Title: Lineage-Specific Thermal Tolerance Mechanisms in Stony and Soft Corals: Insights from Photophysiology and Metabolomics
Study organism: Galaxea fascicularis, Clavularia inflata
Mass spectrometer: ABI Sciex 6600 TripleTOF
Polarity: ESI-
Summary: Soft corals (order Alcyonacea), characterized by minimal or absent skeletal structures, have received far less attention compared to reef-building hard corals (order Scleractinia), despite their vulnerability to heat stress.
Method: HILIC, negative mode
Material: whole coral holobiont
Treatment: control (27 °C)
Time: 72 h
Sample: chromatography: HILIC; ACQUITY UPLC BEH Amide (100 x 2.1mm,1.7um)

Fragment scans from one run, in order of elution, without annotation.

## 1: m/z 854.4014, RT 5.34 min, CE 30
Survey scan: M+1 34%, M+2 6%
No. m/z intensidad
1 694.650 100

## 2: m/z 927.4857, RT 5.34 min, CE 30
No. m/z intensidad
1 883.445 14
2 927.482 100

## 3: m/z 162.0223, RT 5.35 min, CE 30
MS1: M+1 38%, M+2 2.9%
No. m/z intensidad
1 60.995 11
2 61.988 100

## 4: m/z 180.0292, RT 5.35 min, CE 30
No. m/z intensidad
1 59.014 100

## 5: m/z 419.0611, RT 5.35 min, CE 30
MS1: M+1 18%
No. m/z intensidad
1 112.987 46
2 145.015 52
3 182.918 58
4 220.880 7
5 222.912 21
6 318.862 30
7 320.827 56
8 320.844 9
9 341.091 27
10 359.030 100

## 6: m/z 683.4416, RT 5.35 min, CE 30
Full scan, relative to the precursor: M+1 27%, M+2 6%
No. m/z intensidad
1 623.305 7
2 653.284 3
3 683.447 100

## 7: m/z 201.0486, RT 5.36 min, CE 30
No. m/z intensidad
1 59.014 100

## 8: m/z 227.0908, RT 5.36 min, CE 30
No. m/z intensidad
1 59.014 34
2 123.004 100
3 137.016 78

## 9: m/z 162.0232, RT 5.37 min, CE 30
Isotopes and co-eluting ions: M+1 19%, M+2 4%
No. m/z intensidad
1 61.992 100

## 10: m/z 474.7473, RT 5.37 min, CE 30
No. m/z intensidad
1 236.855 12
2 236.865 43
3 236.881 12
4 238.861 49
5 238.872 12
6 320.829 89
7 336.811 100
8 374.774 37
9 376.793 22

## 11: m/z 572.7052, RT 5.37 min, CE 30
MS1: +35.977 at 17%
No. m/z intensidad
1 236.861 12
2 320.817 37
3 336.804 19
4 374.752 39
5 374.770 49
6 376.775 15
7 376.795 49
8 430.738 95
9 474.712 100

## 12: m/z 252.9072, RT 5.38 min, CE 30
No. m/z intensidad
1 59.015 100
2 114.927 93
